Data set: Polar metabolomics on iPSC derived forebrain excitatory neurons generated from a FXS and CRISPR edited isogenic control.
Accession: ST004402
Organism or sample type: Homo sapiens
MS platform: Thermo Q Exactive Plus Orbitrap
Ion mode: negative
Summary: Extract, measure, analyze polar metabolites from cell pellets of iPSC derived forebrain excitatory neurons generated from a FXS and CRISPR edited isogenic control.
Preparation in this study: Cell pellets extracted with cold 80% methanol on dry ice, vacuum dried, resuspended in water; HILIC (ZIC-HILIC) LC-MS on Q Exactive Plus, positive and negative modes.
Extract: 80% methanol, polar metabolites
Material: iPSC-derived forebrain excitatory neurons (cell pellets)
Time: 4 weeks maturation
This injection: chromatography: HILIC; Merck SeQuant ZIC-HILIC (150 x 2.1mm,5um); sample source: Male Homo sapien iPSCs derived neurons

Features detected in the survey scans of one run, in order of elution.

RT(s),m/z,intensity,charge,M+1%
616,187.073,4.0e4,-,-
616,115.029,4.0e4,-,-
616,437.177,3.8e4,-,-
616,176.929,3.3e4,-,-
616,135.049,3.2e4,-,-
616,254.079,3.1e4,-,-
616,153.030,3.1e4,-,-
616,325.184,1.1e5,-,-
617,139.006,7.6e4,-,-
617,339.200,7.0e4,1,28
617,103.998,5.3e4,-,-
617,484.042,5.2e4,1,18
617,306.077,4.4e4,-,-
619,197.894,5.9e4,-,-
620,179.019,5.5e4,-,-
620,338.989,4.3e4,-,-
620,144.066,3.5e4,-,-
623,96.008,2.1e5,-,-
623,259.023,1.8e5,-,-
623,241.012,1.3e5,-,-
623,178.883,1.2e5,-,-
623,96.965,8.4e4,-,-
625,191.093,6.1e4,-,-
625,252.952,5.6e4,-,-
625,76.003,5.4e4,-,-
625,84.019,4.2e4,-,-
625,108.032,3.9e4,-,-
625,141.066,3.7e4,-,-
625,357.000,3.5e4,-,-
625,94.040,3.4e4,-,-
625,248.079,3.2e4,-,-
625,563.114,3.1e4,-,-
626,303.069,1.1e5,-,-
626,425.081,4.7e4,-,-
626,124.039,4.4e4,-,-
626,165.091,3.8e4,-,-
626,303.033,3.2e4,-,-
626,607.175,5.6e4,1,38
626,545.103,3.9e4,-,-
626,540.994,3.9e4,-,-
626,601.245,3.2e4,1,25
628,151.037,1.4e5,-,-
628,325.066,1.2e5,1,13
628,226.035,8.0e4,-,-
628,629.276,7.3e4,-,-
628,75.771,4.1e4,-,-
628,403.009,3.9e4,-,-
628,615.260,7.4e4,1,42
628,489.077,5.2e4,1,26
628,618.997,3.6e4,-,-
628,499.038,3.4e4,-,-
629,130.032,1.2e5,-,-
629,94.003,1.1e5,-,-
629,98.035,6.2e4,-,-
629,135.970,4.7e4,-,-
629,95.060,4.0e4,-,-
629,100.003,3.9e4,-,-
629,153.030,3.8e4,-,-
629,156.066,3.4e4,-,-
629,423.043,1.6e5,1,13
629,443.017,1.4e5,1,14
629,241.084,8.0e4,-,-
629,286.070,3.9e4,-,-
629,543.003,3.7e4,-,-
630,460.070,1.2e5,1,28
630,521.021,9.5e4,1,14
630,461.028,6.7e4,-,-
630,149.054,5.1e4,-,-
630,79.029,4.3e4,-,-
630,129.038,4.2e4,-,-
630,218.068,3.6e4,-,-
630,220.084,3.3e4,-,-
630,238.109,3.1e4,-,-
632,184.985,1.7e5,-,-
632,421.066,1.7e5,-,-
632,643.291,4.5e4,-,-
632,219.562,4.2e4,-,-
633,96.965,6.7e4,-,-
633,151.075,4.3e4,-,-
633,118.997,4.0e4,-,-
633,232.979,3.9e4,-,-
633,264.101,3.5e4,-,-
633,259.095,3.3e4,-,-
635,170.996,2.4e5,-,-
635,209.030,1.3e5,-,-
635,440.133,5.8e4,1,26
636,216.916,3.7e4,-,-
638,149.008,2.0e5,-,-
638,330.871,4.1e4,-,-
638,200.173,3.3e4,-,-
638,167.057,3.3e4,-,-
638,238.084,3.2e4,-,-
639,271.057,1.9e5,1,13
639,387.045,4.6e4,-,-
641,139.006,5.8e4,-,-
641,290.072,5.6e4,-,-
641,103.039,3.6e4,-,-
641,409.146,3.2e4,1,24
641,423.162,3.1e4,1,22
642,434.865,1.1e5,-,-
642,240.089,5.9e4,-,-
642,196.950,4.9e4,-,-
642,212.057,4.0e4,-,-
642,158.054,3.9e4,-,-
642,244.084,3.9e4,-,-
644,236.903,2.3e5,-,-
644,314.881,6.6e4,-,-
644,532.843,6.3e4,-,-
644,151.039,3.1e4,-,-
645,356.862,4.2e4,-,-
645,78.955,4.0e4,-,-
645,338.067,1.5e5,-,-
647,456.847,4.0e4,-,-
647,318.877,3.2e4,-,-
647,178.939,3.2e4,-,-
647,322.078,1.4e5,-,-
648,242.105,5.1e4,-,-
648,434.852,4.7e4,-,-
648,94.040,4.0e4,-,-
648,226.109,3.2e4,-,-
648,454.839,4.1e4,-,-
648,255.005,3.8e4,-,-
649,98.023,2.3e5,-,-
649,336.888,1.4e5,-,-
649,134.071,1.1e5,-,-
649,191.057,1.1e5,-,-
649,123.019,1.1e5,-,-
649,178.061,8.8e4,-,-
649,155.035,8.0e4,-,-
649,132.019,7.7e4,-,-
649,165.077,7.3e4,-,-
649,151.062,7.2e4,-,-
649,203.057,7.0e4,-,-
649,110.043,6.7e4,-,-
649,98.035,6.4e4,-,-
649,115.014,6.4e4,-,-
649,176.046,6.3e4,-,-
649,104.024,6.2e4,-,-
649,118.004,5.9e4,-,-
649,218.068,5.1e4,-,-
649,266.116,4.0e4,-,-
649,164.065,3.9e4,-,-
649,72.992,3.8e4,-,-
649,119.035,3.6e4,-,-
649,141.066,3.5e4,-,-
649,554.824,3.5e4,-,-
649,220.084,3.4e4,-,-
649,160.070,3.4e4,-,-
649,197.083,3.4e4,-,-
649,126.019,3.1e4,-,-
649,119.043,3.1e4,-,-
651,352.969,1.4e5,-,-
651,510.990,1.1e5,1,15
651,236.980,6.5e4,-,-
651,176.082,5.7e4,-,-
651,205.035,4.6e4,-,-
651,219.088,4.5e4,-,-
651,97.003,3.9e4,-,-
651,236.023,3.4e4,-,-
651,332.969,6.9e4,1,7
651,220.900,3.4e4,-,-
652,166.974,1.2e5,-,-
652,257.116,3.3e4,-,-
652,158.081,3.1e4,-,-
655,165.040,9.3e4,-,-
655,228.921,5.1e4,-,-
655,186.964,4.5e4,-,-
655,362.067,3.3e4,-,-
657,94.003,1.3e5,-,-
657,117.020,1.3e5,-,-
657,76.003,6.6e4,-,-
657,137.046,6.2e4,-,-
657,79.029,6.2e4,-,-
657,147.055,4.9e4,-,-
657,200.986,4.8e4,-,-
657,84.019,4.6e4,-,-
657,190.062,4.4e4,-,-
657,94.992,4.4e4,-,-
657,158.054,4.1e4,-,-
657,306.077,4.1e4,-,-
657,119.043,4.0e4,-,-
657,141.030,3.9e4,-,-
657,126.030,3.6e4,-,-
657,246.062,3.6e4,-,-
657,117.074,3.5e4,-,-
657,93.045,3.4e4,-,-
657,588.076,4.0e4,1,20
658,75.007,2.2e5,-,-
658,198.078,2.2e5,-,-
658,216.089,1.5e5,-,-
658,190.073,1.4e5,-,-
658,633.128,1.3e5,1,24
658,188.057,1.2e5,-,-
658,160.062,1.1e5,-,-
658,212.094,1.1e5,-,-
658,159.030,8.1e4,-,-
658,158.035,7.8e4,-,-
658,142.040,7.4e4,-,-
658,135.067,7.3e4,-,-
658,191.093,7.2e4,-,-
658,143.035,7.0e4,-,-
658,199.073,6.6e4,-,-
658,188.093,5.8e4,-,-
658,182.046,5.5e4,-,-
658,177.041,5.4e4,-,-
658,172.070,5.2e4,-,-
658,108.032,5.1e4,-,-
658,223.073,5.0e4,-,-
658,149.035,5.0e4,-,-
658,333.029,4.8e4,-,-
658,100.003,4.8e4,-,-
658,192.077,4.4e4,-,-
658,94.040,4.3e4,-,-
658,135.038,4.2e4,-,-
658,215.093,4.2e4,-,-
658,230.964,4.0e4,-,-
658,186.067,3.5e4,-,-
658,242.068,3.3e4,-,-
658,140.071,3.2e4,-,-
658,180.041,3.1e4,-,-
660,667.065,2.2e5,1,46
660,135.030,1.0e5,-,-
660,161.082,9.2e4,-,-
660,169.051,7.6e4,-,-
660,176.057,5.7e4,-,-
660,306.067,5.5e4,-,-
660,610.114,4.6e4,-,-
660,175.024,4.6e4,-,-
660,731.102,3.9e4,-,-
660,215.057,3.5e4,-,-
660,213.186,3.5e4,-,-
660,201.089,3.5e4,-,-
661,261.073,7.3e4,-,-
661,96.955,5.5e4,-,-
661,187.073,4.6e4,-,-
661,119.035,4.0e4,-,-
661,117.055,3.8e4,-,-
663,709.118,7.9e4,-,-
663,229.046,5.9e4,1,7
664,76.969,2.1e5,-,-
664,352.959,1.7e5,1,5
664,247.057,1.4e5,-,-
664,144.019,4.4e4,-,-
664,164.057,3.8e4,-,-
664,115.050,3.6e4,-,-
664,252.915,3.1e4,-,-
666,272.915,3.2e4,-,-
667,143.107,1.7e5,-,-
667,96.955,8.9e4,-,-
667,176.916,5.2e4,-,-
667,96.928,4.3e4,-,-
669,196.923,2.6e5,-,-
669,216.919,2.5e5,-,-
669,97.958,1.2e5,-,-
669,336.878,7.6e4,-,-
669,314.896,6.7e4,-,-
669,236.893,6.4e4,-,-
669,336.868,5.0e4,-,-
669,195.926,4.2e4,-,-
669,196.885,4.1e4,-,-
669,254.904,1.5e5,-,-
670,98.963,1.4e5,-,-
670,79.956,8.3e4,-,-
670,196.932,7.2e4,-,-
670,218.905,3.6e4,-,-
670,238.901,3.1e4,-,-
671,118.941,7.4e4,-,-
671,482.962,6.6e4,-,-
673,74.992,8.8e4,-,-
673,201.089,3.9e4,-,-
673,123.030,3.9e4,-,-
673,167.057,3.7e4,-,-
673,135.038,3.3e4,-,-
674,158.046,1.6e5,-,-
674,117.020,1.3e5,-,-
674,201.078,1.2e5,-,-
674,225.089,1.2e5,-,-
674,150.030,1.2e5,-,-
674,146.054,1.0e5,-,-
674,203.093,9.0e4,-,-
674,140.046,8.5e4,-,-
674,199.062,7.7e4,-,-
674,211.073,7.6e4,-,-
674,162.030,7.3e4,-,-
674,229.084,7.3e4,-,-
674,170.046,7.1e4,-,-
674,104.024,6.4e4,-,-
674,255.100,6.4e4,1,7
674,172.051,6.0e4,-,-
674,185.046,5.5e4,-,-
674,197.083,5.4e4,-,-
674,146.046,5.2e4,-,-
674,115.029,4.7e4,-,-
674,217.073,4.7e4,-,-
674,189.041,4.7e4,-,-
674,180.077,4.5e4,-,-
674,197.057,4.2e4,-,-
674,155.045,4.1e4,-,-
674,246.100,4.0e4,-,-
674,122.071,4.0e4,-,-
674,218.104,4.0e4,-,-
674,126.030,3.7e4,-,-
674,199.133,3.7e4,-,-
674,119.035,3.6e4,-,-
674,181.051,3.6e4,-,-
674,220.084,3.5e4,-,-
674,227.068,3.5e4,-,-
674,227.105,3.4e4,-,-
674,97.003,3.2e4,-,-
674,195.067,3.2e4,-,-
674,258.100,3.1e4,-,-
676,117.045,5.6e4,-,-
676,214.968,5.4e4,-,-
676,158.054,4.2e4,-,-
676,191.027,3.7e4,-,-
676,72.008,3.2e4,-,-
676,294.994,3.1e4,-,-
677,191.010,4.7e4,-,-
677,191.028,4.7e4,-,-
679,117.055,4.0e4,-,-
680,87.044,1.8e5,-,-
680,262.057,3.3e4,-,-
682,157.013,1.0e5,-,-
682,292.924,1.0e5,-,-
682,412.883,5.9e4,-,-
682,338.989,5.4e4,-,-
682,205.035,5.3e4,-,-
682,456.847,5.0e4,-,-
682,158.924,4.9e4,-,-
682,96.965,3.4e4,-,-
682,123.901,3.2e4,-,-
683,76.003,3.4e4,-,-
685,356.862,4.5e4,-,-
685,604.071,4.0e4,1,23
686,254.913,2.4e5,-,-
686,236.903,1.2e5,-,-
686,434.865,6.9e4,-,-
688,336.888,1.3e5,-,-
688,205.073,5.6e4,-,-
688,354.062,4.3e4,1,11
688,137.046,3.5e4,-,-
688,218.068,3.3e4,-,-
688,314.881,4.9e4,-,-
689,142.040,4.3e4,-,-
689,118.004,4.3e4,-,-
689,182.046,3.9e4,-,-
689,454.839,3.6e4,-,-
689,185.118,3.1e4,-,-
689,450.829,3.1e4,-,-
689,197.083,3.0e4,-,-
690,117.074,3.4e4,-,-
690,191.028,3.1e4,-,-
692,74.992,8.7e4,-,-
692,117.020,7.5e4,-,-
692,215.093,4.0e4,-,-
692,554.824,3.7e4,-,-
692,91.039,3.5e4,-,-
692,200.173,3.4e4,-,-
692,125.023,3.3e4,-,-
692,156.066,3.1e4,-,-
695,192.066,3.7e4,-,-
695,304.079,3.9e4,1,7
696,104.034,6.0e4,-,-
696,143.035,3.4e4,-,-
696,158.054,3.2e4,-,-
699,154.965,1.4e5,-,-
699,318.877,3.4e4,-,-
701,103.039,3.9e4,-,-
702,226.073,6.3e4,-,-
702,240.089,6.2e4,-,-
702,117.045,5.5e4,-,-
702,254.876,4.6e4,-,-
702,158.054,4.2e4,-,-
702,167.107,3.5e4,-,-
702,271.095,3.2e4,-,-
702,187.098,3.2e4,-,-
703,117.018,2.0e5,-,-
703,94.003,8.6e4,-,-
703,160.062,7.5e4,-,-
703,135.030,7.4e4,-,-
703,177.041,5.1e4,-,-
703,182.046,5.1e4,-,-
703,98.035,5.1e4,-,-
703,84.019,4.1e4,-,-
703,162.030,4.0e4,-,-
703,137.046,3.8e4,-,-
703,100.003,3.7e4,-,-
703,180.077,3.6e4,-,-
703,131.081,3.2e4,-,-
705,422.088,4.5e4,1,12
705,123.030,4.3e4,-,-
705,108.032,4.3e4,-,-
705,164.065,4.2e4,-,-
705,170.046,4.1e4,-,-
705,79.029,4.0e4,-,-
705,201.089,3.3e4,-,-
705,190.062,3.2e4,-,-
709,260.893,5.8e4,-,-
711,234.914,7.8e4,-,-
714,116.906,1.7e5,-,-
